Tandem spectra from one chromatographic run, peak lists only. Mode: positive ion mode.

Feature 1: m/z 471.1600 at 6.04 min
97.0708 3
195.0612 24
195.0713 18
213.0747 17
281.1016 100
282.1043 13
299.1093 48
367.1361 41
368.1357 4
385.1505 41

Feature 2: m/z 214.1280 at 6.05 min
143.0788 10
170.0942 13
170.1028 9
171.1044 7
184.1187 4
185.1202 100
185.1291 27
186.1257 11
199.1340 13
199.1424 10

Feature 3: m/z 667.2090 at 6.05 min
357.0918 4
358.0952 3
473.1425 2
474.1504 80
475.1581 23
503.1578 4
505.1689 17
506.1711 7
636.2034 100
637.2072 35

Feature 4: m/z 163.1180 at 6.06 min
77.0380 66
79.0516 51
79.0559 100
91.0539 51
103.0572 84
105.0752 64
106.0778 43
121.1020 71
130.0541 61
137.0157 43

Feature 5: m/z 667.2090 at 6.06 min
358.1009 4
474.1498 80
475.1547 22
503.1667 4
505.1629 12
505.1833 9
506.1743 7
636.2036 100
637.2065 39
658.4778 5

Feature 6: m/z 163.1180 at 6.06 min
79.0558 17
79.0598 21
91.0531 100
105.0668 20
113.0392 41
115.0545 35
133.0787 18
136.0193 20
147.1073 18
161.0395 18

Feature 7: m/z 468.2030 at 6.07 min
122.0973 10
130.0670 10
200.0726 13
212.1302 9
229.1556 20
257.1067 11
271.1237 25
272.1310 22
316.1200 100
317.1253 16

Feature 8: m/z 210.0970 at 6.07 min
180.0794 2
194.0973 9
195.1045 100
196.1086 13
208.1141 3

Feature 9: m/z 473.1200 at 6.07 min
149.0234 100
160.0778 18
193.0501 93
194.0560 5
216.0896 5
237.0795 22
260.2245 9
281.1017 5
415.1898 6
430.1457 5

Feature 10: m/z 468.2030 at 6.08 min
130.0652 7
200.0732 11
212.1271 8
229.1553 23
257.1078 11
271.1235 15
272.1281 11
272.1398 5
316.1201 100
317.1249 13

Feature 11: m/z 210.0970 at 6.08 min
180.0844 3
181.0882 2
194.0921 4
194.1023 5
195.1043 100
196.1048 8
196.1159 6
208.1150 2

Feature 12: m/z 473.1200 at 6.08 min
149.0227 100
149.0332 19
160.0712 15
172.1304 20
193.0473 82
193.0595 25
237.0739 63
237.0859 16
327.2220 21
456.1734 15

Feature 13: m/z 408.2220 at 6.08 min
91.0535 3
114.0912 5
145.0487 4
160.0755 18
210.1279 100
211.1275 6
211.1352 3
245.1056 15
245.1188 3
408.2172 4

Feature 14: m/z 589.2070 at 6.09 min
145.0687 19
160.0763 31
312.1668 17
346.1626 19
391.1752 100
432.7228 20
441.8412 18
469.2540 18
546.2827 17
573.3322 17

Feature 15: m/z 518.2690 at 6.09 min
114.0970 54
160.0740 65
268.7246 69
284.2262 74
291.1746 61
301.9935 51
337.1110 51
357.7211 65
358.1537 60
497.8719 100

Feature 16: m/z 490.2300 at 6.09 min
160.0797 21
237.1167 24
239.1237 19
319.2290 18
366.9472 20
368.1875 100
368.2083 25
369.1869 22
374.2402 21
461.1245 18

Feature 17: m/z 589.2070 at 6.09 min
103.0817 19
128.0522 18
160.0762 17
280.2197 28
318.7717 23
391.1720 100
392.1849 40
427.1408 28
530.2725 18
559.2842 22

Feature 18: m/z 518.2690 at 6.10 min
160.0707 44
160.0795 45
190.1391 36
210.1983 56
266.2405 38
294.2287 40
309.0529 44
314.1267 100
358.1281 44
377.6681 36

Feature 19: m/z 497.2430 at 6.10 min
114.0901 99
114.0963 100
134.0758 60
160.0788 92
210.1483 96
227.1686 47
231.2105 45
266.2161 53
275.2071 72
468.3166 42

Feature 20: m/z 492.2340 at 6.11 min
131.0854 33
149.0606 100
184.0708 60
207.0689 49
229.0639 32
265.1062 43
284.0278 28
325.1504 33
345.1357 31
492.2314 30

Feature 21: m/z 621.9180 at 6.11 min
114.0914 52
436.3182 82
436.3379 40
492.8651 33
493.3705 44
549.4026 100
549.8897 46
549.9111 74
556.4001 32
556.4145 45

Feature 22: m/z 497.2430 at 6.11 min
114.0900 10
160.0820 7
196.1087 7
210.1459 6
210.1544 8
263.1142 7
290.7309 7
334.1059 7
457.1868 9
497.2373 100

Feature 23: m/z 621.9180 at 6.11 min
436.3208 48
436.8291 53
492.8557 100
493.3622 43
549.3970 91
549.4164 43
549.9008 87
612.9268 80
613.4269 48
621.9220 56

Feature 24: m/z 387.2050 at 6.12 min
100.1123 6
114.0918 7
114.0983 22
130.0504 17
154.1218 7
220.1916 7
254.2122 100
295.0865 7
305.1028 9
347.1508 7

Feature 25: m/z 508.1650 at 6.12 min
89.0616 21
165.0551 100
282.1118 43
282.1284 22
331.1321 15
347.1335 31
347.1438 70
348.1515 13
462.1840 41
463.1940 32

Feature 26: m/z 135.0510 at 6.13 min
77.0382 52
79.0522 6
91.0510 6
91.0577 9
92.0585 6
93.0744 7
107.0497 100
115.0576 15
119.0489 5
120.0641 5

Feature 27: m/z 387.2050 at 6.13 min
84.0474 32
114.0903 42
114.0980 22
130.0482 26
135.0858 21
154.1229 20
219.1419 21
254.2037 36
254.2157 100
305.1042 36

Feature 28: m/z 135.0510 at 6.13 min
51.0254 10
65.0427 8
77.0374 29
77.0427 33
91.0510 8
91.0582 24
92.0607 8
105.0749 17
107.0477 49
107.0537 100

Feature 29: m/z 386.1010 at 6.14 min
226.0479 9
304.0967 100
305.0959 11
305.1120 10

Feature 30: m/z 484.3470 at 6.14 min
100.1146 12
166.1203 12
265.2256 22
266.2123 100
283.2399 76
284.2249 33
300.2678 13
301.2520 11
466.3623 20
467.3659 11

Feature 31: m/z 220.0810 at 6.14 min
115.0542 50
115.0620 13
116.0500 8
134.0953 13
140.0555 8
142.0651 100
143.0662 7
146.0623 9
204.0920 6
205.0913 7

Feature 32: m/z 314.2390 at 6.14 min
105.0755 7
128.1443 49
147.1191 5
159.1174 4
161.0661 6
168.1378 100
169.1373 6
186.1497 25
269.1072 5
273.1616 6

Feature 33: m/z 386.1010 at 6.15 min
114.0907 3
226.0504 3
304.0981 100
305.1094 10
358.1442 3
359.1403 4

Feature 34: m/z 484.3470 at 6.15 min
100.1135 14
160.0753 16
265.2280 19
266.2100 100
266.2203 30
283.2375 48
284.2230 39
284.2457 22
300.2662 12
466.3795 13

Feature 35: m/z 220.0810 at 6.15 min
115.0543 58
116.0494 6
116.0571 7
121.0851 8
121.0917 6
134.0962 6
140.0495 7
142.0662 100
143.0711 8
149.1265 8

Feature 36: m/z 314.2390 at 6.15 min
121.1035 6
123.1229 6
128.1436 23
160.0782 4
168.1387 100
169.1420 10
186.1475 14
186.1587 12
255.0995 4
287.0885 4

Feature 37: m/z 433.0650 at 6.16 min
257.1144 3
258.1005 2
258.1230 2
262.1129 3
375.1283 4
401.1232 3
401.1369 3
402.1371 100
403.1436 22
418.1362 3

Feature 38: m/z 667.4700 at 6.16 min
340.2647 87
357.1481 82
505.1833 66
538.4074 72
585.2059 69
601.9396 100
602.4329 87
602.4521 73
658.4857 90
658.9820 70

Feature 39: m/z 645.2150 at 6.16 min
145.0554 17
160.0768 100
257.1074 36
258.1151 31
259.1269 10
289.1345 33
336.1162 8
483.1755 17
615.2132 7
645.2081 39

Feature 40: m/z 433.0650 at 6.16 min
160.0747 5
257.1080 5
262.1149 21
374.1550 3
375.1267 9
397.1313 3
401.1284 5
402.1382 100
403.1405 11
403.1580 16

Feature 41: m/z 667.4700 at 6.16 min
114.0906 12
481.8651 15
506.1409 10
591.7660 15
594.9478 10
658.4752 13
658.4996 19
658.9918 12
659.4759 12
667.4767 100

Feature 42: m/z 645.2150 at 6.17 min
145.0538 10
160.0766 100
161.0811 9
257.1048 20
257.1159 14
258.1169 39
259.1246 13
289.1357 17
614.2109 14
627.3148 9

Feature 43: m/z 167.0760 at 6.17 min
77.0341 8
77.0400 15
79.0559 23
84.9606 34
91.0564 48
97.0620 16
127.0490 13
127.0559 18
139.0516 21
167.0738 100

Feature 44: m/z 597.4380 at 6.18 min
114.0993 15
160.0761 17
283.2438 17
365.1222 14
396.3280 33
397.3116 100
398.3148 22
579.4357 20
579.4586 50
580.4285 12

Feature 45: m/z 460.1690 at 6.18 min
149.0253 33
160.0750 94
207.0661 31
247.0575 36
265.1070 100
265.1221 21
269.1035 18
270.1135 20
287.0943 20
415.1230 20

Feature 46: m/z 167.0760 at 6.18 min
77.0376 21
77.0433 42
84.9618 60
111.0430 17
115.0566 15
123.0422 14
127.0551 40
139.0571 49
140.0589 22
167.0762 100

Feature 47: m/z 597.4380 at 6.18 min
160.0746 26
365.1281 13
366.1336 16
396.3154 16
396.3342 14
397.3045 100
397.3206 50
398.3144 22
579.4536 55
580.4460 24

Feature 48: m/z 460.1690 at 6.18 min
160.0770 34
189.0510 10
207.0654 32
215.0929 12
237.0726 8
247.0591 28
265.1122 100
269.1101 7
297.1974 7
300.1268 11

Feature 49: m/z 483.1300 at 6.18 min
114.0929 100
184.0828 23
228.1633 22
238.1108 25
291.1505 27
310.2482 22
326.2801 27
372.1725 29
372.1846 40
483.1364 24

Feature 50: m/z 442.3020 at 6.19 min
70.0659 99
112.0876 100
112.1095 45
112.1179 75
113.0923 9
122.0928 8
130.0959 43
238.1456 9
263.1438 9
354.2393 9

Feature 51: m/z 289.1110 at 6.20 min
133.1009 37
215.0081 37
231.1053 34
232.1128 34
248.1010 44
249.1469 100
257.1053 78
257.1148 30
261.0894 31
261.1594 31

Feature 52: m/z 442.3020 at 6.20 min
70.0663 100
112.0835 49
112.0926 23
112.1130 23
125.0176 10
130.0985 61
181.0608 10
248.1631 11
328.1276 12
404.2393 11

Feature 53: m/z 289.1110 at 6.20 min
105.0733 52
144.0894 100
159.0191 50
190.0896 45
246.1226 98
256.0977 76
257.1079 87
261.1351 61
266.0639 47
272.2410 71

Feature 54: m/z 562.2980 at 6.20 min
132.0503 56
160.0774 78
319.1473 54
326.1801 55
339.7536 62
379.1046 51
415.8385 55
467.3138 53
502.1752 98
503.2608 100

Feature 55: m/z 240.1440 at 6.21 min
158.0945 9
182.0960 9
184.1125 15
196.1132 27
197.1202 15
210.1281 100
211.1341 41
212.1457 5
224.1438 27
225.1517 40

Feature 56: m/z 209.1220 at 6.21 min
79.0543 42
81.0686 73
91.0574 73
105.0719 69
109.0634 70
149.1350 47
194.0976 47
195.1010 100
195.1140 70
209.1248 51

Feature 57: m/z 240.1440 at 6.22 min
158.0946 10
182.0958 18
183.1053 6
184.1130 12
196.1124 24
197.1149 6
210.1285 100
211.1348 42
224.1441 23
225.1505 45

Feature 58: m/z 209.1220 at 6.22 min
81.0720 62
91.0533 48
95.0885 32
105.0706 26
109.0643 41
135.0867 28
151.1102 29
194.0986 100
195.1033 76
195.1133 89

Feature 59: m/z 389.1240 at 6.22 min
114.0979 21
243.0863 18
244.0965 21
307.1411 22
344.1388 19
357.1225 27
358.1293 29
360.1400 33
372.2000 100
373.2047 21

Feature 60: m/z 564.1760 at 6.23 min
239.0768 3
340.0999 2
341.1125 3
355.1178 2
387.1147 10
459.1536 3
502.1579 100
503.1660 28
533.1802 3

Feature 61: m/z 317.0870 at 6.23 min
245.1031 8
245.1135 8
255.0847 10
259.0869 100
260.0882 8
272.0948 25
273.0977 23
273.1101 17
274.1093 11
277.1467 16

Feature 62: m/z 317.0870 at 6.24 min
146.0639 25
245.1107 38
255.0960 16
259.0811 76
259.0924 79
271.1303 17
272.0970 100
273.0980 40
273.1090 40
274.1142 24

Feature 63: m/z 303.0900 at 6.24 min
122.0175 17
122.0253 48
139.0509 100
140.0539 24
221.1258 25
221.1439 20
271.0868 26
285.1154 24
285.2404 25
286.2569 34

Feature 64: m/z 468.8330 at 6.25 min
114.0928 100
130.0629 17
136.0441 12
138.1068 11
188.1001 12
285.1150 17
307.1872 11
334.7232 12
379.3142 18
422.1216 11

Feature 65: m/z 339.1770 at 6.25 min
103.0585 5
183.0981 4
196.1847 4
199.1018 19
214.1245 100
215.1253 13
215.1328 4
226.0267 4
239.1210 5
253.1075 4

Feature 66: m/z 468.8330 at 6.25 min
114.0917 100
114.1003 33
155.1367 16
196.1774 19
279.2089 18
283.2463 17
397.3044 17
425.2115 30
432.1708 17
432.2677 20

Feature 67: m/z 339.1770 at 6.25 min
199.0977 28
199.1079 19
214.1228 100
215.1248 34
219.1146 13
239.1003 16
253.1085 15
283.0771 16
303.1069 20
311.1129 15

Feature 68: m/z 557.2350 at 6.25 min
114.0994 100
135.0799 55
137.0993 71
193.1238 66
265.0850 54
320.2332 66
428.6643 55
436.1577 84
459.3036 64
511.2662 57

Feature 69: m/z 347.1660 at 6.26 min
116.0651 5
133.0262 16
149.0217 7
160.0417 8
184.1770 4
216.1031 72
262.1072 100
263.1107 22
266.1743 7
304.2005 5

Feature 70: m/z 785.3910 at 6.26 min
215.0946 3
262.1089 20
263.1122 2
347.1956 35
347.2117 7
348.2012 7
375.1948 9
393.2028 100
394.2052 17
578.2690 2

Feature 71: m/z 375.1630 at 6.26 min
135.0802 5
145.0524 5
192.0773 6
216.1033 16
238.1164 5
262.1063 100
262.1253 16
263.1086 15
289.1442 9
335.1901 15

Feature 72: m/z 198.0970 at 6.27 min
91.0577 14
141.0703 30
167.0769 35
168.0775 42
168.0867 18
182.0877 14
182.0977 60
183.1059 77
184.1143 100
184.1270 15

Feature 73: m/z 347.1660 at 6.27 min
117.0783 7
133.0272 11
145.1040 13
216.1021 63
217.1089 11
232.1326 9
247.1233 7
262.1063 100
262.1226 14
263.1105 10

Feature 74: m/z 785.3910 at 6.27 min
262.1092 16
347.1970 38
347.2094 14
348.2050 9
375.1895 7
393.2043 100
394.2182 7
465.0832 4
747.8260 4
750.3167 6

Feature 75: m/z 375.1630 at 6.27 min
149.0276 9
197.0443 10
216.1016 9
216.1093 14
229.0550 9
245.1225 8
256.1089 11
262.1107 100
283.1234 10
334.1709 9

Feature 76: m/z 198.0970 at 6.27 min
115.0549 20
127.0261 13
141.0707 21
168.0874 27
170.0632 13
181.0833 18
182.0954 100
183.1038 33
184.1059 18
184.1185 28

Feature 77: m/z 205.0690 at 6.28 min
127.0511 23
127.0594 15
164.0605 14
165.0701 20
178.0785 24
189.0725 34
190.0796 90
191.0772 31
202.0798 54
203.0848 100

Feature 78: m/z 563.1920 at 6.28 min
207.0675 14
233.1599 7
245.0620 10
275.1690 14
289.0577 8
466.1998 8
475.2340 13
477.2116 7
519.2197 100
520.2288 35

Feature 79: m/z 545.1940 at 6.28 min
146.0690 10
160.0770 12
170.1084 7
260.0884 40
260.0972 100
261.0960 15
331.6534 11
382.0904 7
385.1827 10
424.0882 8

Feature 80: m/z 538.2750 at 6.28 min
252.1780 32
269.1081 36
283.1367 33
409.2445 29
409.2616 100
462.1741 33
494.2451 37
495.2560 35
520.2531 31
521.2336 45

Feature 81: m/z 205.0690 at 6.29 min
127.0548 33
164.0599 16
165.0718 13
178.0777 27
189.0686 36
190.0770 76
191.0718 11
202.0769 31
203.0860 100
203.0964 21

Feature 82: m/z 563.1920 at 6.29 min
160.0788 3
245.0624 6
275.1656 10
289.0539 6
289.0627 3
475.2327 15
476.2470 3
477.2133 5
519.2224 100
520.2267 22

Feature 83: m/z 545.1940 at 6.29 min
130.0639 39
260.0951 100
284.1656 52
351.6556 62
360.7857 38
362.1664 46
399.1398 33
429.1446 46
501.2781 43
515.1766 51

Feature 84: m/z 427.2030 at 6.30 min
142.1227 9
142.1296 4
195.1035 5
242.2131 7
265.1406 2
265.1790 100
266.1827 14
289.1125 7
340.2146 3
384.1508 3

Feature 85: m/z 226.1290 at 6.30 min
170.0967 6
183.1059 5
184.1128 8
185.1224 4
196.1130 100
197.1166 15
198.1325 6
210.1279 30
211.1375 53
212.1438 10

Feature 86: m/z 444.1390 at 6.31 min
135.0826 40
135.0899 97
147.0808 48
160.0730 30
247.0610 64
256.1015 64
257.1105 60
345.0559 100
363.1706 44
401.2203 36

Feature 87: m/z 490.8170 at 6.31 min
160.0766 63
166.0665 29
187.0797 26
213.1097 29
273.0414 25
331.1317 31
409.2066 38
409.2193 100
443.1345 26
473.2451 36

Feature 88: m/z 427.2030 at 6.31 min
142.1273 22
181.0573 7
195.0988 6
242.2155 24
242.2257 7
265.1771 100
265.1941 15
266.1865 15
410.1236 7
427.2054 44

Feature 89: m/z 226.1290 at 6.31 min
158.0974 4
181.0935 4
183.1025 6
184.1127 11
196.1132 100
197.1204 13
210.1268 17
211.1030 5
211.1363 34
212.1435 9

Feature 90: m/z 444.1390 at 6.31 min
135.0793 14
135.0852 11
139.0727 15
160.0787 12
256.0970 69
256.1108 21
257.1108 100
288.1318 14
337.0878 11
401.2319 13

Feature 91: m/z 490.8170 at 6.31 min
130.0654 13
160.0761 18
207.0689 15
213.0936 32
331.1280 16
380.2613 12
409.2147 100
410.2146 14
473.2745 14
474.1391 11

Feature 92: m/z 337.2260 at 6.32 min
179.1255 9
191.1620 7
219.1590 100
220.1635 13
251.0972 6
283.2263 15
301.2348 81
302.2447 10
319.2406 13
319.2532 16

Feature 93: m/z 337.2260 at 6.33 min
179.1248 8
191.1619 13
201.1474 7
219.1572 100
220.1571 6
251.0936 4
283.2255 12
301.2358 90
302.2419 18
319.2465 19

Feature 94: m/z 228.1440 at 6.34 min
170.0947 3
184.1112 11
185.1207 100
186.1203 8
186.1322 7
198.1274 3
199.1374 17
212.1444 75
213.1503 41
214.1563 4

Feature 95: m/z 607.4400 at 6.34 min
277.2225 82
293.2149 45
441.3399 58
459.3466 63
463.3441 88
464.3452 51
475.3397 45
477.3578 47
553.4346 46
589.4487 100

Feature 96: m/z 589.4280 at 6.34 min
277.2182 100
293.2093 31
403.3217 31
441.3358 48
445.3301 32
455.3537 45
475.3436 67
553.4293 80
571.4326 98
572.4420 72

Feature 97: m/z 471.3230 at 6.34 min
159.1237 33
211.1515 19
225.1742 19
327.2318 18
355.2699 19
425.3492 21
435.3350 100
453.3331 59
453.3512 39
454.3427 39

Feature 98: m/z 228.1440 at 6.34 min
170.0985 9
184.1059 4
184.1149 14
185.1207 100
186.1271 15
199.1354 15
200.1537 2
212.1447 45
213.1517 26
214.1557 3

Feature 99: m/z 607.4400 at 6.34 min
277.2181 100
295.2322 26
441.3351 22
459.3461 40
463.3500 40
475.3501 34
477.3680 24
553.4303 24
571.4379 45
589.4474 37

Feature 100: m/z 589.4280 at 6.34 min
109.0994 27
277.2168 100
403.3255 35
473.3610 27
475.3467 35
553.4260 61
554.4335 34
571.4326 81
571.4517 42
572.4424 68

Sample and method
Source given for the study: cover crops
Study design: Root exudates of about 19 cover crop species were profiled by untapped LC-MS/MS in data-dependent acquisition mode. Each species has about three replicates, alongside pooled QC and blank samples. The design supports comparing exudate profiles between species.
Preparation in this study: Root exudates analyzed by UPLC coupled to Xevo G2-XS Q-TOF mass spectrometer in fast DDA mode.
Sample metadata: material: root exudate
Data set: CoverCrop RootExudates LCMS/MS DDA
Repository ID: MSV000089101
